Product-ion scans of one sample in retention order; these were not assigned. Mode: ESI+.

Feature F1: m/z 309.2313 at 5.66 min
79.0226[26];81.0383[72];83.0541[14];91.0243[9];93.0404[32];95.0559[100];107.0570[26];109.0738[46];121.0753[30];123.0906[11];135.0922[42];149.1092[22];249.2069[17];309.2280[42]

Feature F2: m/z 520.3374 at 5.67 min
86.0662[2];104.0788[30];124.9741[9];141.0417[8];166.0400[2];184.0537[81];185.0577[4];337.2632[3];502.3222[6];503.3302[2];520.3376[100]

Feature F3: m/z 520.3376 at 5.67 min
86.0662[5];104.0788[35];105.0826[2];124.9741[8];141.0420[7];166.0407[3];184.0533[84];185.0565[6];337.2633[2];502.3311[6];518.3215[2];520.3381[100]

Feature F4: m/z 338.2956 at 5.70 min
79.0208[3];93.0405[3];95.0560[4];109.0709[4];112.0509[3];131.0214[4];147.0960[3];161.1101[3];193.1069[3];229.1779[3];303.2233[4];320.2846[29];321.2921[4];338.2955[100]

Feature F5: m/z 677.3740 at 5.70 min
295.1858[1];313.1958[1];343.2130[4];357.2802[1];431.7812[1];512.3103[1];515.3154[16];516.3152[4];518.3030[1];674.3600[3];674.8657[2];675.3672[1];675.4104[1];677.3731[100]

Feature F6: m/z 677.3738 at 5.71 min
147.0098[1];293.0406[1];343.2153[3];512.3104[1];515.3154[13];516.3209[3];517.3208[1];674.3633[4];674.8640[4];675.3655[1];675.4436[1];675.8677[1];677.3738[100]

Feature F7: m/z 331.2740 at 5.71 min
85.0702[16];95.0569[16];97.0718[14];99.0879[7];109.0723[8];123.0901[7];151.1229[6];221.2104[5];239.2211[83];240.2245[18];257.2368[10];313.2635[100];314.2710[15];315.2231[18]

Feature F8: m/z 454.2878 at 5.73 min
154.9884[6];216.0459[5];282.2658[10];313.2626[100];314.2669[22];315.2685[2];393.2320[8];394.2332[3];436.2762[22];437.2824[6];454.2877[43]

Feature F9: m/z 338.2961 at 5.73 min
79.0227[3];81.0387[2];109.0730[4];112.0492[6];119.0581[3];121.0745[4];131.0230[10];137.1091[2];138.0665[4];164.0866[2];179.1103[6];303.2633[2];320.2849[18];338.2952[100]

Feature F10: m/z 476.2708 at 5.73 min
120.9392[10];145.9745[4];194.9855[4];251.0214[3];313.2606[27];314.2631[7];413.3203[5];415.2156[9];416.2103[3];433.2245[49];434.2277[11];473.3340[5];474.3290[4];476.2715[100]

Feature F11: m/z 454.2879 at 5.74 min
154.9880[5];216.0456[6];282.2663[12];283.2712[2];313.2627[100];314.2667[20];315.2685[3];393.2327[8];436.2767[21];437.2777[5];454.2878[44]

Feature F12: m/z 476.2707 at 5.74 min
120.9410[7];136.9074[4];165.0684[10];194.9853[7];313.2624[27];413.3160[4];415.2178[11];416.2124[5];433.2267[52];434.2263[10];449.1942[4];473.3384[4];474.3471[5];476.2715[100]

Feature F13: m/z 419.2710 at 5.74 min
165.0712[2];179.9519[2];188.0854[1];221.1339[5];277.2477[2];317.2442[2];325.2443[2];332.1299[2];360.2553[2];399.3168[3];403.3616[2];417.2527[27];417.3314[3];419.2716[100]

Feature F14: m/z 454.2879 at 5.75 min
154.9879[5];172.9999[3];198.0353[2];216.0478[5];282.2658[11];313.2629[100];314.2663[16];393.2327[8];436.2763[22];437.2782[6];454.2882[42]

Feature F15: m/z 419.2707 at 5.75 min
84.0500[3];95.0557[3];124.9973[2];175.0972[2];237.1210[2];359.2481[3];374.2855[2];384.3184[2];386.3291[2];399.2884[2];399.3270[4];416.2571[2];417.2545[43];419.2700[100]

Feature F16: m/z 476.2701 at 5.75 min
120.9427[4];145.9752[4];194.9812[3];313.2628[21];314.2675[11];339.2827[6];413.3224[3];415.2129[17];433.2281[43];434.2334[11];473.3430[7];474.2256[4];474.3629[7];476.2709[100]

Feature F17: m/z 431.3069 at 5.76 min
106.0209[24];145.0367[27];158.0590[6];163.0528[16];280.2505[8];298.2624[17];326.2596[100];327.2654[12];345.1575[15];346.1546[6];413.2924[35];414.3062[11];415.3193[7];431.3111[21]

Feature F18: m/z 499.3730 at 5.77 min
119.0602[4];124.9735[4];165.0303[3];184.0534[64];185.0581[4];224.0741[8];313.2680[6];338.2899[3];415.3046[4];437.1964[6];496.3355[15];497.2786[5];497.3455[19];499.3719[100]

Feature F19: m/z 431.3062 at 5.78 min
106.0218[40];116.0078[8];145.0370[29];163.0495[9];280.2522[15];287.1894[6];298.2585[7];326.2600[100];327.2602[26];395.2828[7];413.2953[63];414.2988[13];415.3123[9];431.3060[23]

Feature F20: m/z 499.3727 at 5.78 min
104.0773[4];137.0722[3];144.0629[3];184.0537[63];185.0567[4];325.2654[4];393.2410[3];415.3109[8];437.2003[4];469.3611[4];470.3686[5];496.3354[13];497.3372[23];499.3725[100]

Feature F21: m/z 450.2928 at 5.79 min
109.0770[6];154.9866[10];198.0317[4];278.2717[29];279.2740[17];282.2661[7];296.2807[6];297.2903[9];313.2653[64];376.2460[6];432.2792[13];436.2751[17];448.3649[4];450.2919[100]

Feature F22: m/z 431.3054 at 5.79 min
106.0206[27];145.0373[46];163.0504[18];251.2233[13];255.1911[13];280.2482[24];305.1254[11];326.2605[100];327.2595[21];395.2940[13];413.2962[53];414.2995[15];429.2948[11];431.3080[15]

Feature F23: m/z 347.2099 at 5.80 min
113.0645[2];119.0622[2];123.0538[3];155.0383[3];206.1840[3];208.1285[3];243.0013[2];244.9374[3];262.1364[3];286.2191[3];299.3072[4];309.6879[3];345.2312[16];347.2110[100]

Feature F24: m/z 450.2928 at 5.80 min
123.0920[7];154.9872[9];198.0326[11];254.1464[7];278.2705[56];279.2727[12];282.2654[10];296.2848[19];297.2861[9];313.2629[65];376.2529[11];432.2867[7];436.2756[19];450.2927[100]

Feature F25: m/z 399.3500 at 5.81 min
85.0337[2];118.0242[3];147.0927[3];239.2198[4];240.2529[4];296.2831[100];297.2861[25];298.2911[5];379.3103[2];384.3043[2];397.2849[6];397.3324[4];399.3524[14]

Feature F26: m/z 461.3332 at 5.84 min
93.0402[2];123.0291[1];141.0421[29];142.0465[1];145.0768[2];161.1136[2];201.1421[1];263.0755[1];409.3145[1];442.2532[1];446.4000[2];450.7733[1];459.3206[4];461.3334[100]

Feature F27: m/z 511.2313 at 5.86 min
142.0027[20];352.3101[2];369.3418[3];378.1748[4];379.1821[5];392.1897[2];393.1968[8];394.1969[2];407.2191[3];437.1903[4];438.1911[2];452.2145[10];453.2166[2];511.2309[100]

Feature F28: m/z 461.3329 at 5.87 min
95.0576[2];115.0502[1];123.0289[3];133.0788[2];141.0426[34];145.0798[2];151.0513[2];165.0708[4];181.0775[2];253.1021[2];442.2562[1];443.3220[2];459.3158[3];461.3322[100]

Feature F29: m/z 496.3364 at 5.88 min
86.0658[5];104.0781[28];105.0813[3];124.9747[5];154.9852[1];166.0442[2];184.0532[57];185.0561[3];258.0980[1];313.2588[2];325.2597[2];478.3270[8];479.3259[2];496.3377[100]

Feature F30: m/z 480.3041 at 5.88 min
97.0699[4];98.9564[5];216.0475[6];308.2821[16];339.2777[100];340.2817[23];383.3276[4];419.2490[6];462.2931[20];463.2917[4];477.3176[6];478.2613[5];478.3054[6];480.3058[58]

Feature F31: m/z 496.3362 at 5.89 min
86.0654[3];104.0788[26];105.0819[2];124.9731[4];154.9863[1];166.0392[1];184.0536[56];185.0571[3];186.0611[2];258.0982[2];313.2595[3];478.3265[5];479.3295[2];496.3369[100]

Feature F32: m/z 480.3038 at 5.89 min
97.0719[4];142.0030[3];154.9894[3];165.0710[8];265.2426[3];308.2825[17];309.2894[6];339.2805[100];340.2853[21];419.2520[8];420.2499[3];462.2925[13];463.2974[7];480.3036[44]

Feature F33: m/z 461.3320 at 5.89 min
123.0291[1];130.0616[1];133.0744[2];141.0415[23];142.0471[3];147.0937[1];165.0678[1];296.1540[1];320.2281[1];395.2234[1];425.3405[1];445.2833[1];459.3039[2];461.3329[100]

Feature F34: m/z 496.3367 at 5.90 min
86.0647[2];104.0786[25];105.0821[1];124.9737[6];154.9874[1];166.0413[2];184.0535[47];185.0578[3];258.0959[1];313.2603[2];478.3234[6];479.3237[2];496.3369[100]

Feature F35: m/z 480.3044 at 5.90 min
81.0378[4];97.0713[5];165.0686[8];191.0901[4];216.0444[6];308.2819[17];339.2794[100];340.2851[16];419.2479[9];425.3397[4];462.2950[19];463.2976[9];478.2694[6];480.3060[41]

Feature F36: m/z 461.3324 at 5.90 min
107.0564[1];123.0312[2];133.0740[1];141.0419[21];142.0471[3];149.1079[2];165.0704[2];207.1585[1];229.1461[1];249.1725[1];443.3538[1];446.4024[2];458.3235[1];461.3317[100]

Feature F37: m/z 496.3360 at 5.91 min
86.0665[2];104.0790[24];105.0824[2];124.9744[4];154.9881[1];166.0415[1];184.0534[50];185.0574[2];258.0933[1];313.2625[2];478.3245[6];496.3361[100]

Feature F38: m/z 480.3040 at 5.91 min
81.0378[5];109.0737[7];165.0698[9];166.0723[5];308.2818[11];309.2842[11];339.2781[100];340.2823[25];462.2919[18];463.2959[8];463.3387[8];477.2667[5];478.2553[8];480.3007[51]

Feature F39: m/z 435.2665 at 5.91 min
141.0408[14];158.0598[23];160.0760[11];161.1110[17];195.0424[11];255.1958[24];266.2692[35];273.2058[26];306.1671[48];347.1693[47];375.2415[17];433.2481[14];433.3278[27];435.2651[100]

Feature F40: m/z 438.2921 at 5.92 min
112.0481[10];154.9913[10];158.0604[19];160.0752[24];162.0554[13];266.2715[40];284.2825[26];347.1767[8];348.1777[8];364.2572[7];420.2876[9];421.2935[7];436.3388[12];438.2918[100]

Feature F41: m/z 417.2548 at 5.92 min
115.0069[2];137.0333[4];157.0764[3];177.0718[2];187.1244[2];221.0374[3];313.2007[4];357.2293[8];357.2641[5];399.2832[3];399.3603[3];415.2411[37];415.3008[7];417.2541[100]

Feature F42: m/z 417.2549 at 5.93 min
95.0557[2];123.0888[4];159.0960[2];313.2022[4];315.2132[2];317.2351[4];341.2385[2];357.2311[18];358.2339[2];359.2435[5];381.3233[2];399.3592[2];415.2401[47];417.2547[100]

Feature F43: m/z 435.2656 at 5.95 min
112.0476[19];114.0674[14];158.0594[84];160.0728[56];182.0358[26];195.0429[16];266.1346[25];266.2674[33];347.1738[100];348.1761[19];417.2523[22];418.2625[18];433.3360[23];435.2665[82]

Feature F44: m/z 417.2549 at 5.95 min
148.0556[1];265.1329[1];313.1991[1];315.2233[1];319.1786[1];355.2257[1];357.2282[3];358.2371[1];359.2544[1];398.3100[1];401.3251[1];415.2393[14];415.3213[1];417.2557[100]

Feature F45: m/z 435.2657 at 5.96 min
112.0466[17];114.0638[42];158.0589[100];160.0736[86];182.0347[47];266.1337[28];266.2680[26];295.1379[23];307.1379[22];347.1734[23];417.2583[23];418.2666[23];433.3338[31];435.2660[90]

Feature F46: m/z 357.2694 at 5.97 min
101.0235[6];135.0927[7];145.0776[6];147.0933[6];149.1103[11];163.1279[8];195.1177[10];201.1478[8];215.1632[8];221.1371[13];247.1528[6];339.2692[9];341.2407[7];357.2701[100]

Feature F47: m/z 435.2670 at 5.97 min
112.0475[13];114.0650[35];158.0585[100];160.0734[81];161.0779[11];182.0345[17];266.1336[16];266.2698[23];307.1385[45];371.2055[9];417.2574[15];418.2591[15];433.3355[19];435.2644[41]

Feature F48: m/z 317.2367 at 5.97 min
81.0014[25];83.0192[16];99.0516[12];195.1098[9];214.1321[9];268.2873[9];295.1381[10];298.3007[53];299.0925[9];299.2222[11];306.1794[29];309.1294[9];315.1788[23];317.2369[100]

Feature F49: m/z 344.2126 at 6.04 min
81.0395[5];84.0491[4];86.0660[14];95.0574[3];97.0703[3];112.0492[5];135.0199[50];136.0226[5];137.1089[2];222.1696[7];269.2317[3];325.2634[10];342.2752[3];344.2124[100]

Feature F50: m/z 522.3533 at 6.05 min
86.0648[6];104.0783[30];124.9741[9];166.0405[2];184.0535[82];185.0556[9];339.2795[4];504.3437[7];505.3445[2];522.3536[100]

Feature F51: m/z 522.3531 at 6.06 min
86.0664[6];104.0789[28];124.9741[7];141.0427[2];166.0422[3];184.0533[80];185.0561[5];258.0952[4];339.2765[4];504.3411[6];505.3484[2];520.3262[3];522.3521[100]

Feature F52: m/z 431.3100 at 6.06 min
121.0378[5];139.0506[22];145.0786[6];149.0724[5];149.1087[7];195.0961[7];199.1310[8];241.1793[10];251.1624[14];269.1774[34];270.1759[5];287.1887[84];288.1883[19];431.3096[100]

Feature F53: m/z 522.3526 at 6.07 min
86.0658[4];104.0788[21];124.9743[6];166.0409[2];184.0538[56];185.0582[3];239.1172[2];245.1400[2];275.1394[2];339.2800[3];504.3412[4];505.3530[2];520.3503[2];522.3517[100]

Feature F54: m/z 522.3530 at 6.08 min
86.0665[2];104.0789[26];105.0825[3];124.9744[10];184.0539[67];185.0575[4];239.1154[5];257.1291[6];275.1398[6];439.2993[5];440.3078[2];457.3180[4];504.3447[7];522.3544[100]

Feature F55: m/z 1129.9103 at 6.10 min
149.1092[4];163.1263[4];195.1189[6];249.1697[5];263.1862[4];323.2621[7];341.2742[14];359.2855[100];360.2889[28];735.5956[7];736.5994[4];753.6064[31];754.6097[17];755.6130[4]

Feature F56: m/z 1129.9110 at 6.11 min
149.1093[5];163.1265[5];195.1189[7];249.1701[6];263.1863[5];323.2629[8];341.2743[15];359.2861[100];360.2892[33];735.5969[10];736.6002[5];753.6078[32];754.6118[20];755.6151[6]

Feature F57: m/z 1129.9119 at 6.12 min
149.1091[5];163.1263[5];195.1188[6];249.1697[5];263.1863[5];323.2625[8];341.2741[15];359.2861[100];360.2893[33];735.5960[10];736.5994[5];753.6073[33];754.6105[21];755.6133[6]

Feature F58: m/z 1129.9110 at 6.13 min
149.1095[4];195.1190[4];249.1699[4];263.1861[3];323.2626[6];341.2743[12];359.2858[100];360.2892[26];361.2915[4];735.5964[12];736.5983[6];753.6071[44];754.6105[24];755.6141[7]

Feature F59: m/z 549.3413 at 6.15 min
180.0816[10];199.1037[3];229.1540[12];257.1504[100];258.1536[16];259.1574[2];305.1772[4];549.3422[10]

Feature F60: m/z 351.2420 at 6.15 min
79.0216[3];82.9483[2];97.0753[2];118.0556[3];138.9869[2];263.2628[3];300.1499[2];304.0850[2];311.2449[2];333.2769[4];349.2229[2];349.2678[5];349.3105[2];351.2422[100]

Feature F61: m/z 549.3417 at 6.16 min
180.0818[11];199.1043[3];229.1531[7];257.1505[100];258.1534[18];305.1753[4];549.3430[12]

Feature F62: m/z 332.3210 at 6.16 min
91.0238[3];95.0210[2];117.0434[2];119.0589[89];120.0641[5];212.2204[15];312.3147[3];330.3265[3];332.3208[100]

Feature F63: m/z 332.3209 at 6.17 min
117.0431[6];119.0592[88];120.0631[7];212.2188[14];213.2201[3];214.2349[3];312.3104[2];330.3232[2];332.3218[100]

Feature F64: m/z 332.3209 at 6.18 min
91.0240[3];117.0428[5];119.0592[76];120.0623[8];212.2197[14];213.2227[3];214.2332[2];330.3239[2];332.3221[100]

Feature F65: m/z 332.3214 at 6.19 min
91.0242[3];115.0267[3];117.0428[7];119.0592[91];120.0628[11];212.2203[12];213.2223[4];214.2334[2];312.3159[2];313.3193[2];330.3282[4];332.3216[100]

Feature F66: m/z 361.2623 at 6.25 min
136.0947[2];151.1222[2];163.1254[3];189.1456[2];205.1445[3];223.1524[2];249.1717[2];263.1850[3];277.2074[3];343.2592[2];345.2544[2];359.2459[14];359.2837[10];361.2633[100]

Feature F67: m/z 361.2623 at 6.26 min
83.0543[1];135.0905[2];149.1143[1];189.1489[2];196.0917[2];201.0953[1];206.1906[1];223.9895[1];224.9988[1];267.2422[2];343.2617[4];359.2475[12];359.2829[4];361.2627[100]

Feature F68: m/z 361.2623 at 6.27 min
85.0726[2];95.0549[3];199.1446[2];209.1088[2];223.9915[2];225.0031[3];230.1584[2];283.2519[2];317.1632[3];330.2125[3];339.2048[2];343.2576[4];359.2434[15];361.2625[100]

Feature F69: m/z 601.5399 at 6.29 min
85.0704[3];125.0706[3];135.0923[4];139.0876[3];149.1093[5];153.1048[3];163.1264[3];167.1219[3];195.1551[3];247.2272[13];265.2385[24];266.2424[5];283.2507[100];284.2542[19]

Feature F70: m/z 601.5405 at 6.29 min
121.0747[3];135.0922[5];139.0878[4];149.1091[5];153.1050[4];163.1266[4];167.1223[4];177.1437[3];247.2272[14];248.2304[3];265.2391[28];266.2428[6];283.2510[100];284.2545[23]

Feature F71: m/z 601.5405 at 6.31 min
135.0924[5];139.0878[4];149.1095[5];153.1047[4];163.1269[4];167.1218[3];177.1430[3];181.1388[3];199.1506[3];247.2274[15];265.2392[27];266.2425[5];283.2510[100];284.2543[22]

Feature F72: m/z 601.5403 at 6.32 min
121.0744[2];135.0922[3];139.0877[2];149.1087[3];163.1268[3];177.1428[3];181.1384[2];247.2271[9];248.2303[2];265.2389[21];266.2427[4];283.2508[100];284.2540[19];285.2589[2]

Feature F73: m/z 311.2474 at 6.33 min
81.0384[68];83.0543[14];93.0414[13];95.0563[100];97.0706[19];109.0735[44];121.0742[21];123.0907[20];135.0925[30];137.1075[18];149.1095[14];233.2094[31];251.2229[18];311.2490[8]

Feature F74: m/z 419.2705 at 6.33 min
109.0736[2];137.0358[36];138.0386[3];163.0540[2];177.0711[6];191.0900[2];203.0874[2];207.0846[5];217.1008[2];351.2421[3];357.2263[2];417.2520[2];417.3283[38];419.2710[100]

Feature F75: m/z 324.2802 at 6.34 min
83.0545[8];85.0704[7];95.0564[13];121.0747[8];169.0479[5];199.1512[6];245.2120[6];247.2265[5];265.2405[6];283.2515[14];306.2654[7];307.2407[6];322.2346[6];324.2787[100]

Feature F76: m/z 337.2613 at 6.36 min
81.0370[1];95.0560[1];110.0787[1];119.0650[2];147.0894[1];215.0870[1];239.1040[1];268.2856[20];269.2912[1];293.2781[3];310.3163[1];335.2569[1];335.3298[1];337.2615[100]

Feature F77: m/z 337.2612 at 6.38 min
79.0218[1];95.0530[2];113.0314[3];121.0763[2];181.1386[1];188.1080[1];219.1947[1];254.2684[1];268.2856[18];269.2891[4];301.2394[1];335.2768[1];335.7568[1];337.2614[100]

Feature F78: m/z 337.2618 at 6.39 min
81.0385[4];84.9984[3];93.0415[3];95.0571[4];109.0731[3];113.0323[14];121.0770[4];137.1111[3];145.0796[3];219.1944[3];268.2860[54];269.2888[10];319.2505[3];337.2625[100]

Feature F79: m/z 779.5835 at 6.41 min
359.2467[100];360.2498[28];361.2554[4];443.3074[66];444.3109[20];445.3127[3];461.3215[3]

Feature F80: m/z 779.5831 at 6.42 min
359.2466[100];360.2504[22];361.2530[3];443.3077[58];444.3115[17];445.3126[3];461.3194[2]

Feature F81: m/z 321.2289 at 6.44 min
81.0389[6];87.0133[26];95.0205[9];95.0559[9];113.0324[66];114.0362[7];121.0749[11];133.0767[9];147.0936[6];197.1352[8];245.2117[16];301.2400[6];319.2535[20];321.2297[100]

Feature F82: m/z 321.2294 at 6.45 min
81.0381[3];87.0137[7];95.0560[3];113.0327[22];121.0751[4];133.0766[4];135.0921[3];145.0775[2];245.2119[7];246.2152[2];283.2290[3];301.2416[2];319.2530[7];321.2296[100]

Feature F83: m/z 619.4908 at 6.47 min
321.2293[100];322.2328[19];323.2349[2]

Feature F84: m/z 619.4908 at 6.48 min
321.2294[100];322.2330[20];323.2342[2]

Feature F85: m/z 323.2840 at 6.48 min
81.0380[4];87.0132[3];95.0557[7];97.0726[3];101.0331[2];109.0739[4];121.0751[3];135.0924[5];287.2599[4];288.2584[2];305.2721[4];321.2292[100];323.2834[25]

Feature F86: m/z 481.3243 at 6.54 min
83.0581[3];119.9858[3];121.0742[3];137.0678[3];154.9881[6];165.0695[19];229.0344[3];317.2277[4];339.2807[3];427.3051[3];463.3334[3];479.2540[3];479.3365[8];481.3251[100]

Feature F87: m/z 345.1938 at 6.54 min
83.0527[11];95.0557[6];106.0367[4];121.0721[4];124.0508[8];163.1268[4];233.1441[4];296.1779[4];325.2879[7];327.2822[4];343.2123[4];343.2946[11];343.3331[4];345.1942[100]

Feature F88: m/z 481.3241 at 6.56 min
123.0908[2];133.0750[3];165.0705[10];175.1305[3];229.0305[2];313.2585[2];321.2642[3];341.2949[3];445.3251[6];463.3226[3];466.3603[3];479.2719[4];479.3463[4];481.3261[100]

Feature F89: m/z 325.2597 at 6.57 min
81.0386[8];87.0121[6];101.0296[5];147.0936[5];159.0702[5];177.1120[6];186.1143[7];186.2008[6];209.0615[6];315.7578[5];323.1291[7];323.1989[6];323.2552[14];325.2610[100]

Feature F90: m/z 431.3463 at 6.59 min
123.0540[4];134.0030[3];151.0525[89];152.0569[9];165.0688[5];175.0900[3];177.0693[5];191.0879[5];203.0884[3];205.1030[3];217.1042[4];221.1003[8];413.3355[10];431.3478[100]

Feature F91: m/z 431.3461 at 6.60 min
123.0548[3];151.0524[82];152.0556[7];165.0698[3];177.0722[4];191.0871[7];203.0877[3];205.1046[3];217.1067[5];221.0992[8];231.1211[3];413.3358[7];414.3394[2];431.3461[100]

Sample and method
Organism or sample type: Homo sapiens
Mass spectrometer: maXis
Study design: Evaluation of a fecal sampling kit by LC-MS, comparing swab storage solutions of 95% versus 100% ethanol. Kit components (swabs, solutions) and solvents were run as blanks alongside human fecal swab samples.
Material: feces on swab
Treatment: storage in 100% ethanol
Project: 20200205 FecalKit LCMS Evaluation
Keywords: fecal, swabs
